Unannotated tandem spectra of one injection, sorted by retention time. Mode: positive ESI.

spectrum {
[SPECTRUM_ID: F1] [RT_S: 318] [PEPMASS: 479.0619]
#质荷比, 相对强度
218.1358, 7
301.0424, 5
303.0470, 100
303.1741, 7
304.0550, 21
304.0995, 12
305.0470, 5
}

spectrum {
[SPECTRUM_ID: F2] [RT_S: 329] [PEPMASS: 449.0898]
#质荷比, 相对强度
69.0309, 5
85.0274, 8
121.1004, 6
127.0393, 8
143.1124, 5
145.0509, 5
153.0229, 7
163.0315, 7
258.0513, 7
287.0569, 100
287.1549, 6
288.0541, 22
289.0729, 63
290.0749, 5
336.1375, 5
413.0795, 6
}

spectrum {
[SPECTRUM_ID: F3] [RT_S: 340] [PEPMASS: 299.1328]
#质荷比, 相对强度
67.0529, 3
81.0724, 3
83.0491, 100
84.0547, 7
85.0649, 21
97.0277, 11
97.0647, 8
109.0706, 3
117.0836, 3
123.0437, 6
125.0636, 2
137.0587, 5
139.1254, 3
141.0550, 3
155.0720, 14
165.0517, 2
183.0633, 2
201.0750, 4
}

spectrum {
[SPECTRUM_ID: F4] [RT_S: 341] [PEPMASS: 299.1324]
#质荷比, 相对强度
71.0479, 2
81.0673, 2
83.0488, 100
84.0511, 5
85.0666, 16
95.0506, 6
97.0297, 8
97.0649, 5
101.0586, 4
109.0667, 3
113.0617, 6
115.0679, 2
123.0463, 4
137.0612, 8
141.0542, 3
155.0721, 14
165.0547, 3
201.0688, 3
}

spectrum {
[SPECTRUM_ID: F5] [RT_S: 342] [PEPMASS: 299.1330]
#质荷比, 相对强度
69.0306, 4
77.0409, 2
81.0667, 4
83.0493, 100
84.0518, 6
85.0646, 37
95.0514, 4
97.0286, 18
97.0658, 7
109.0657, 6
113.0605, 6
137.0599, 8
141.0570, 4
151.0697, 2
155.0720, 13
165.0554, 5
165.1115, 3
183.0755, 4
}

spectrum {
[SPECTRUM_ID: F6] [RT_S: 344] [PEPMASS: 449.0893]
#质荷比, 相对强度
135.1231, 6
143.1101, 7
163.0379, 10
271.0569, 5
287.0551, 100
287.1450, 6
288.0600, 27
289.0708, 65
289.1565, 7
290.0806, 9
}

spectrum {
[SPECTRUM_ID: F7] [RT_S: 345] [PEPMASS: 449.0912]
#质荷比, 相对强度
83.0508, 4
143.1097, 7
163.0344, 3
287.0570, 100
287.1681, 4
288.0586, 13
289.0681, 22
290.0766, 4
417.3935, 4
}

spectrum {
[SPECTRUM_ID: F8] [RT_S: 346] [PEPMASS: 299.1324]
#质荷比, 相对强度
81.0702, 3
83.0484, 100
84.0521, 5
85.0643, 16
95.0474, 4
97.0291, 13
97.0652, 9
99.0455, 2
101.0600, 2
113.0613, 5
123.0437, 7
137.0613, 4
141.0529, 4
155.0706, 10
183.0612, 3
}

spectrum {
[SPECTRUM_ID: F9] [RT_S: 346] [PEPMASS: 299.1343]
#质荷比, 相对强度
81.0715, 3
83.0493, 100
84.0522, 3
85.0658, 16
95.0527, 3
97.0288, 12
97.0653, 7
101.0631, 4
113.0591, 6
123.0424, 5
125.0608, 2
137.0625, 4
141.0508, 4
155.0742, 10
183.0671, 3
201.0685, 5
}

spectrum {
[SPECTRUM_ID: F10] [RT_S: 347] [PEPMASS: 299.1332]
#质荷比, 相对强度
81.0331, 3
81.0693, 3
83.0487, 100
84.0528, 6
85.0636, 21
95.0476, 5
97.0278, 15
97.0653, 6
109.0659, 4
113.0604, 5
123.0464, 5
137.0588, 9
141.0534, 3
155.0696, 13
165.0552, 3
183.0630, 4
201.0784, 3
}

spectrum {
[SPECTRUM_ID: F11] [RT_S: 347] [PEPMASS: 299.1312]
#质荷比, 相对强度
67.0520, 3
81.0320, 3
81.0705, 4
83.0487, 100
84.0543, 7
85.0643, 25
95.0493, 3
97.0277, 15
97.0659, 6
101.0580, 4
113.0579, 5
123.0471, 6
137.0578, 5
141.0556, 3
155.0723, 9
165.0542, 4
183.0658, 5
201.0758, 4
}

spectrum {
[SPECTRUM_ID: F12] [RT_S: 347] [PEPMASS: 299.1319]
#质荷比, 相对强度
81.0692, 3
83.0488, 100
84.0519, 6
85.0652, 22
95.0501, 4
97.0300, 13
97.0645, 5
101.0598, 3
109.0603, 2
113.0593, 7
123.0427, 3
137.0619, 4
141.0555, 5
155.0693, 9
165.0530, 2
183.0665, 4
}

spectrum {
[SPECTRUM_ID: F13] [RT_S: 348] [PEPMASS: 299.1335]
#质荷比, 相对强度
81.0331, 2
81.0699, 2
83.0493, 100
84.0504, 5
85.0643, 22
86.0660, 2
95.0489, 4
97.0290, 11
97.0639, 6
109.0609, 2
113.0599, 5
123.0442, 5
137.0590, 6
141.0258, 2
141.0542, 9
155.0695, 10
165.0515, 3
201.0743, 3
}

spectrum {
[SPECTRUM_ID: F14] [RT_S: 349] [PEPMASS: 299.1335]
#质荷比, 相对强度
81.0667, 3
83.0490, 100
84.0538, 7
85.0653, 15
95.0480, 6
97.0279, 15
97.0647, 4
101.0606, 3
113.0592, 6
123.0454, 4
137.0604, 4
141.0569, 4
141.0856, 2
155.0696, 6
156.0746, 2
165.0622, 3
201.0720, 3
}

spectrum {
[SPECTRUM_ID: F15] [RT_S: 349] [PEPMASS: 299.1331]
#质荷比, 相对强度
83.0490, 100
84.0537, 5
85.0278, 2
85.0649, 15
97.0283, 13
97.0638, 2
101.0595, 3
109.0646, 3
113.0606, 6
123.0440, 5
137.0589, 4
141.0529, 5
155.0689, 10
165.0510, 3
183.0617, 5
201.0778, 3
}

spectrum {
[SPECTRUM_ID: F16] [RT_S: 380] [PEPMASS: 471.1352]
#质荷比, 相对强度
71.0466, 5
85.0277, 14
97.0257, 4
129.0543, 5
145.0272, 6
154.0823, 4
163.0399, 100
164.0443, 7
173.0371, 4
177.0793, 5
231.0622, 4
273.0721, 4
325.0886, 11
352.1264, 4
}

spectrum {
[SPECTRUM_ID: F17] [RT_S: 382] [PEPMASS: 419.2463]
#质荷比, 相对强度
69.0688, 19
81.0680, 22
85.0280, 14
93.0715, 17
95.0872, 13
99.0785, 38
105.0704, 56
107.0905, 13
109.0998, 33
119.0868, 100
120.0888, 13
127.1109, 19
133.1027, 24
147.1146, 12
161.1292, 15
175.1475, 16
203.1786, 27
221.1885, 64
}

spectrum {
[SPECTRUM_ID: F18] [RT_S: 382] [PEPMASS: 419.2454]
#质荷比, 相对强度
69.0696, 29
81.0692, 25
85.0293, 15
85.0664, 10
93.0706, 13
95.0853, 21
99.0801, 31
105.0717, 37
107.0861, 20
109.1002, 31
119.0853, 98
127.1152, 13
133.1012, 16
147.1167, 12
175.1448, 13
203.1772, 50
221.1908, 100
222.1908, 14
}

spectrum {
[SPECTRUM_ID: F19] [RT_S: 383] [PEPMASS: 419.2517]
#质荷比, 相对强度
69.0696, 12
81.0685, 21
85.0290, 17
85.0602, 13
95.0857, 14
99.0814, 33
105.0715, 47
107.0857, 17
109.1014, 30
111.1140, 13
119.0858, 100
121.0999, 20
123.1173, 10
127.1099, 14
133.1006, 18
147.1170, 17
203.1822, 41
221.1881, 81
}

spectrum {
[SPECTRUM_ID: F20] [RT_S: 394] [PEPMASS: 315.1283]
#质荷比, 相对强度
81.0688, 8
83.0494, 100
84.0506, 10
95.0604, 8
97.0294, 20
97.0628, 9
111.0454, 7
125.0589, 16
129.0154, 5
153.0567, 7
155.0705, 16
171.0632, 12
181.0487, 5
183.0616, 7
199.0598, 11
199.0996, 9
217.0695, 11
}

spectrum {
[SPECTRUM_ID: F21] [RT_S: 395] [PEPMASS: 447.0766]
#质荷比, 相对强度
168.0717, 4
271.0615, 100
272.0623, 17
273.0628, 3
287.0575, 13
}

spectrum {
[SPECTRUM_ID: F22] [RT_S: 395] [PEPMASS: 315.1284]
#质荷比, 相对强度
83.0492, 100
95.0494, 6
97.0263, 20
97.0641, 17
101.0601, 8
111.0453, 8
125.0596, 15
135.0410, 4
136.1174, 4
153.0579, 5
155.0686, 18
171.0679, 6
194.0303, 4
199.0609, 9
200.0905, 4
217.0717, 22
217.1111, 5
236.0575, 4
}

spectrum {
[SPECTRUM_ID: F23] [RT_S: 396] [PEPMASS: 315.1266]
#质荷比, 相对强度
83.0488, 100
84.0554, 6
85.0263, 6
97.0289, 15
97.0638, 7
101.0592, 11
111.0409, 7
125.0604, 15
137.0648, 4
153.0663, 5
155.0708, 12
171.0667, 14
172.0693, 5
181.0443, 5
199.0587, 13
199.1019, 4
217.0764, 13
}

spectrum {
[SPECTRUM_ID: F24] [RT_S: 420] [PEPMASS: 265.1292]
#质荷比, 相对强度
83.0502, 100
84.0531, 10
95.0138, 17
117.0704, 7
121.0611, 5
143.0803, 5
165.0858, 7
173.0597, 13
}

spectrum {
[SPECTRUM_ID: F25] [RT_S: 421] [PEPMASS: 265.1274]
#质荷比, 相对强度
83.0488, 100
84.0524, 16
91.0570, 7
95.0128, 35
119.0817, 5
135.0858, 5
145.0921, 6
165.0904, 6
173.0618, 14
}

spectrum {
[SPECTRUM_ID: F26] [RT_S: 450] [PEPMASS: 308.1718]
#质荷比, 相对强度
72.0429, 4
81.0683, 7
83.0490, 100
84.0523, 5
124.0811, 4
126.0556, 5
148.0760, 5
152.0737, 5
163.1072, 5
192.1021, 13
208.1375, 11
210.1127, 19
216.0829, 5
216.1346, 4
229.1292, 3
}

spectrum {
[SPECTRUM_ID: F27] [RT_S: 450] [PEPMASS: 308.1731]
#质荷比, 相对强度
81.0715, 8
83.0486, 100
84.0522, 6
116.0640, 4
119.0893, 4
126.0585, 8
140.0642, 6
150.1027, 5
152.0711, 7
168.1177, 4
181.0701, 5
190.1152, 4
192.1001, 13
208.1368, 19
210.1126, 27
211.1140, 7
216.1118, 5
234.0777, 4
}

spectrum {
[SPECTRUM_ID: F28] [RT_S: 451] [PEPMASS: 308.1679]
#质荷比, 相对强度
72.0858, 4
81.0707, 6
83.0487, 100
84.0514, 11
112.0727, 5
126.0566, 5
152.0712, 8
163.0388, 5
169.1397, 7
174.0921, 6
188.1111, 4
190.1189, 10
192.1002, 21
208.1348, 15
209.1340, 5
210.1144, 34
216.1071, 6
234.1104, 4
}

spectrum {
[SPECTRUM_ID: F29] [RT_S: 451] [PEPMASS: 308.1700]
#质荷比, 相对强度
81.0699, 9
83.0491, 100
84.0523, 6
93.0665, 3
126.0517, 9
128.0713, 3
140.0693, 4
152.0744, 6
163.1135, 4
168.1033, 7
182.1124, 4
190.1254, 5
192.1013, 11
193.1052, 5
208.1333, 16
210.1124, 37
211.1202, 4
234.1095, 8
}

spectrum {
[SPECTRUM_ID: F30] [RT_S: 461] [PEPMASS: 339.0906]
#质荷比, 相对强度
65.0664, 5
83.0481, 11
85.0257, 4
97.0278, 10
99.0433, 6
117.0328, 5
139.1114, 4
143.0823, 4
145.0274, 20
177.0547, 100
178.0594, 5
208.0863, 5
}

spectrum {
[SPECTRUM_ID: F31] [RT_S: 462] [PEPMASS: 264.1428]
#质荷比, 相对强度
81.0706, 11
82.0289, 9
83.0488, 100
84.0517, 7
93.0686, 3
96.0426, 3
96.0804, 3
108.0445, 8
124.0761, 31
136.1112, 3
138.0917, 4
145.0968, 3
148.0768, 28
162.0903, 6
163.1099, 4
164.1102, 9
166.0855, 50
167.0905, 4
}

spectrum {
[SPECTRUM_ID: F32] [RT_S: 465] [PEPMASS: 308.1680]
#质荷比, 相对强度
83.0492, 93
84.0519, 6
105.0798, 6
126.0550, 8
128.0754, 8
147.0391, 6
150.0910, 7
152.0720, 16
168.1015, 14
174.0939, 10
182.1170, 6
190.1234, 9
192.1038, 35
193.1023, 9
208.1382, 9
210.1124, 100
211.1156, 13
236.2857, 5
}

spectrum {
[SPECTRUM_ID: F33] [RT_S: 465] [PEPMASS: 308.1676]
#质荷比, 相对强度
81.0709, 5
83.0490, 92
84.0522, 6
109.1005, 4
126.0567, 12
148.0732, 4
150.0908, 6
152.0694, 22
168.1018, 12
174.0916, 4
182.1178, 4
191.0903, 4
192.1018, 33
206.1410, 6
208.1291, 13
209.1391, 5
210.1125, 100
211.1169, 10
}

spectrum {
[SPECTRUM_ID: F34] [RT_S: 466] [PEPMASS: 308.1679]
#质荷比, 相对强度
81.0723, 10
82.0721, 5
83.0485, 81
84.0507, 5
110.0572, 5
126.0545, 13
148.0874, 4
150.0858, 4
152.0702, 21
168.1049, 16
174.0893, 5
182.1174, 4
190.1268, 6
192.1012, 25
206.1145, 4
208.1353, 5
210.1126, 100
211.1212, 7
}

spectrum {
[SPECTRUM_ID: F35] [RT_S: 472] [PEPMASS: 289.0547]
#质荷比, 相对强度
93.0394, 4
107.0462, 5
111.0166, 5
123.0397, 5
135.0435, 10
145.0271, 9
153.0176, 100
154.0208, 7
155.0170, 5
163.0395, 47
164.0461, 7
179.0297, 7
230.0483, 4
}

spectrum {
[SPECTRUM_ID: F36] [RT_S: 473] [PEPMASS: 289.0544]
#质荷比, 相对强度
111.0306, 4
111.0475, 7
123.0413, 10
135.0416, 11
139.0342, 5
145.0287, 6
146.0276, 5
146.0523, 5
153.0196, 100
154.0225, 8
163.0394, 66
164.0407, 5
179.0340, 6
}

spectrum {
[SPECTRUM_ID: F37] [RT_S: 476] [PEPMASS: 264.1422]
#质荷比, 相对强度
80.0443, 6
81.0694, 8
82.0295, 8
83.0495, 100
84.0494, 6
108.0458, 7
119.0871, 4
121.1200, 4
124.0761, 37
130.0623, 5
148.0748, 39
164.1050, 5
166.0866, 59
167.0878, 9
}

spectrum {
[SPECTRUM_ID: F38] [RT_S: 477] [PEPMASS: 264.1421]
#质荷比, 相对强度
80.0498, 5
81.0653, 4
82.0274, 7
83.0492, 100
85.0576, 5
96.0446, 4
108.0446, 10
110.0307, 4
120.0827, 5
124.0746, 56
125.0785, 6
138.0959, 8
147.0815, 4
148.0763, 48
149.0779, 9
164.1038, 8
166.0854, 73
167.0907, 12
}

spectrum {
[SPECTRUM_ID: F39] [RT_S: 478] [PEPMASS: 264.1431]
#质荷比, 相对强度
81.0701, 9
82.0294, 9
83.0482, 100
84.0507, 8
93.0734, 4
96.0470, 6
108.0425, 18
120.0824, 6
124.0753, 64
125.0789, 5
138.0885, 10
148.0761, 56
149.0782, 8
162.0967, 6
164.1102, 6
166.0860, 78
167.0884, 9
246.1960, 4
}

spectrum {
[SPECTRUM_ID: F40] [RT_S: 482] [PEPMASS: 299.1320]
#质荷比, 相对强度
71.0095, 9
83.0497, 100
84.0505, 8
85.0653, 12
97.0670, 11
98.0643, 5
109.0629, 9
113.0190, 7
113.0607, 19
121.0629, 9
127.0336, 7
131.0352, 6
137.0571, 6
141.0557, 29
155.0667, 9
165.0573, 10
183.0688, 32
201.0832, 7
}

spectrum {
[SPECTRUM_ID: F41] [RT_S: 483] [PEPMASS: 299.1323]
#质荷比, 相对强度
71.0482, 4
83.0493, 100
84.0524, 6
85.0654, 13
86.0678, 4
97.0653, 17
109.0672, 4
113.0582, 6
123.0465, 8
127.0357, 7
137.0616, 8
138.0619, 5
141.0539, 27
155.0685, 6
165.0558, 13
183.0667, 14
184.0766, 5
201.0755, 6
}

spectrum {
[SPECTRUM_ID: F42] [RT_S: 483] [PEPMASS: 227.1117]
#质荷比, 相对强度
83.0499, 100
84.0496, 10
101.0586, 27
118.9473, 3
129.0541, 18
207.1825, 3
}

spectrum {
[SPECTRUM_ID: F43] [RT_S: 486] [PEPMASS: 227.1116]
#质荷比, 相对强度
83.0486, 100
84.0497, 5
101.0600, 24
102.0593, 3
129.0523, 14
}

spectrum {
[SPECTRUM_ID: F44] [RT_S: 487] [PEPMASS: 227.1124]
#质荷比, 相对强度
83.0488, 100
84.0521, 4
101.0601, 27
129.0543, 16
}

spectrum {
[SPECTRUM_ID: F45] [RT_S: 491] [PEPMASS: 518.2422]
#质荷比, 相对强度
107.0972, 6
125.0944, 29
127.0433, 5
143.1082, 100
144.1078, 16
147.0837, 9
147.1139, 20
177.0495, 7
217.1618, 21
235.1686, 64
236.1714, 14
237.1814, 5
253.1806, 32
254.1878, 6
255.2575, 5
321.0956, 5
391.1592, 12
}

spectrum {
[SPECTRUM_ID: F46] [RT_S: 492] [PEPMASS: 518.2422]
#质荷比, 相对强度
125.0987, 21
126.0989, 6
143.1072, 100
144.1135, 5
147.1151, 11
177.0516, 10
217.1562, 29
218.1559, 6
235.1669, 61
236.1717, 14
237.1728, 5
253.1794, 47
254.1864, 8
340.3141, 4
}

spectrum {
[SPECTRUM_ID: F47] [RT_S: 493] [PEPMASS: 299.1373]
#质荷比, 相对强度
71.0478, 6
83.0486, 100
85.0636, 17
97.0647, 10
109.0754, 5
113.0605, 22
123.0427, 5
127.0371, 11
137.0620, 6
141.0537, 29
155.0746, 6
165.0576, 7
183.0646, 19
201.0705, 9
}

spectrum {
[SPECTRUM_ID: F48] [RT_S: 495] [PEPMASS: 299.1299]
#质荷比, 相对强度
83.0484, 100
84.0503, 12
85.0631, 25
86.0658, 5
95.0499, 6
97.0625, 14
98.0667, 5
109.0622, 12
113.0213, 6
113.0602, 25
115.0908, 5
123.0438, 7
141.0523, 19
142.0540, 9
156.0723, 5
165.0496, 13
183.0689, 16
201.0716, 12
}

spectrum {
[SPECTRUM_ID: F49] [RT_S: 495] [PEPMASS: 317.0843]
#质荷比, 相对强度
153.0540, 5
163.0366, 15
181.0508, 100
181.1607, 8
182.0582, 13
299.0969, 6
300.0658, 7
301.0584, 5
302.0457, 7
315.0921, 10
315.1317, 8
}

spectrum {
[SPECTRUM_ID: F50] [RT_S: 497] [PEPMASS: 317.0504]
#质荷比, 相对强度
109.0599, 8
133.1088, 9
163.0401, 38
181.0470, 100
181.0854, 14
182.0436, 9
271.0689, 12
274.0480, 8
300.0666, 20
302.0382, 68
303.0528, 10
315.0846, 46
}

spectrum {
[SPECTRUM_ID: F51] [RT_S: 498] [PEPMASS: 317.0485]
#质荷比, 相对强度
153.0500, 13
163.0359, 17
168.0503, 12
181.0497, 82
182.0544, 26
235.1900, 12
287.0392, 13
300.0682, 34
301.0663, 20
302.0417, 100
303.0388, 15
304.0465, 15
304.0821, 14
315.0848, 56
315.1641, 13
}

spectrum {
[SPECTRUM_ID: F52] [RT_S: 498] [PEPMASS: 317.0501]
#质荷比, 相对强度
163.0343, 21
181.0510, 76
203.0397, 13
241.1661, 11
242.0700, 11
274.0460, 25
287.0560, 16
300.0550, 21
302.0400, 100
303.0558, 20
315.0843, 47
}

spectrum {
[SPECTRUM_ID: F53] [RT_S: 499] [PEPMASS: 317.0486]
#质荷比, 相对强度
163.0704, 11
181.0508, 54
257.0554, 11
274.0474, 25
287.0392, 17
300.0619, 14
302.0447, 100
303.0413, 12
304.0541, 10
315.0791, 26
}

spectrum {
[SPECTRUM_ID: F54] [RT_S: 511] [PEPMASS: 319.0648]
#质荷比, 相对强度
83.0479, 8
99.0452, 16
123.0453, 42
124.0455, 5
125.0565, 6
163.0391, 48
164.0433, 10
167.0348, 100
168.0366, 6
181.0465, 11
227.0600, 5
245.0807, 71
245.1232, 14
246.0878, 10
247.0782, 5
255.0636, 6
273.0737, 26
301.0753, 5
}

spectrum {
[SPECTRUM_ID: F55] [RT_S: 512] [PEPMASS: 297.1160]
#质荷比, 相对强度
65.0373, 5
83.0483, 100
84.0526, 7
93.0351, 6
101.0612, 4
111.0452, 6
121.0292, 22
122.0277, 10
139.0371, 11
181.0457, 10
181.0770, 7
199.0620, 9
200.0537, 4
}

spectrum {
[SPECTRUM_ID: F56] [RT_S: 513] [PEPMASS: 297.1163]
#质荷比, 相对强度
65.0366, 3
83.0484, 100
84.0508, 6
93.0337, 8
93.0697, 3
101.0600, 4
105.0649, 4
121.0281, 15
121.1037, 3
139.0397, 10
153.0644, 4
177.0509, 3
181.0523, 18
199.0603, 11
}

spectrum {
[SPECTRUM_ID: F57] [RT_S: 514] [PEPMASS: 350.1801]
#质荷比, 相对强度
83.0481, 100
86.0616, 10
98.0608, 8
119.0847, 8
121.0647, 8
145.0618, 9
147.0819, 8
164.1076, 14
204.1402, 7
206.1171, 11
216.1007, 7
230.1188, 11
232.1386, 13
234.1114, 48
235.1163, 8
250.1446, 10
252.1227, 24
258.1190, 8
}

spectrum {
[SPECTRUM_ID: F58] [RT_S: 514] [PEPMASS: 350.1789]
#质荷比, 相对强度
83.0487, 100
86.0607, 7
98.0621, 10
119.0873, 5
121.0631, 6
145.0641, 7
147.0815, 8
164.1085, 8
204.1396, 9
206.1178, 11
230.1196, 7
232.1362, 13
234.1134, 36
235.1195, 5
250.1447, 7
252.1232, 20
258.1126, 7
276.1192, 6
}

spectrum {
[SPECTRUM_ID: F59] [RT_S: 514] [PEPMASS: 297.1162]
#质荷比, 相对强度
66.0470, 2
83.0491, 100
84.0523, 4
93.0343, 3
101.0639, 4
121.0275, 24
122.0312, 3
139.0400, 11
181.0504, 23
182.0583, 3
199.0612, 10
271.0396, 3
}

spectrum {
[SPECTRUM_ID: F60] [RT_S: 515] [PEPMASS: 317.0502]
#质荷比, 相对强度
83.0474, 4
123.0428, 10
167.0413, 6
245.0809, 9
271.0538, 4
273.0813, 7
301.0331, 5
302.0413, 100
303.0436, 26
304.0375, 4
304.0693, 6
}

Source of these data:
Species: Eremophila fallax
Mass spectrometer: micrOTOF-Q II
Preparation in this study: Leaf material extracted (weight normalised), 50% acetonitrile extract, LC-MS/MS on micrOTOF-Q II, used for feature-based molecular networking.
This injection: phylogenetic clade: ag; setting: eremean; material: leaf extract
Title: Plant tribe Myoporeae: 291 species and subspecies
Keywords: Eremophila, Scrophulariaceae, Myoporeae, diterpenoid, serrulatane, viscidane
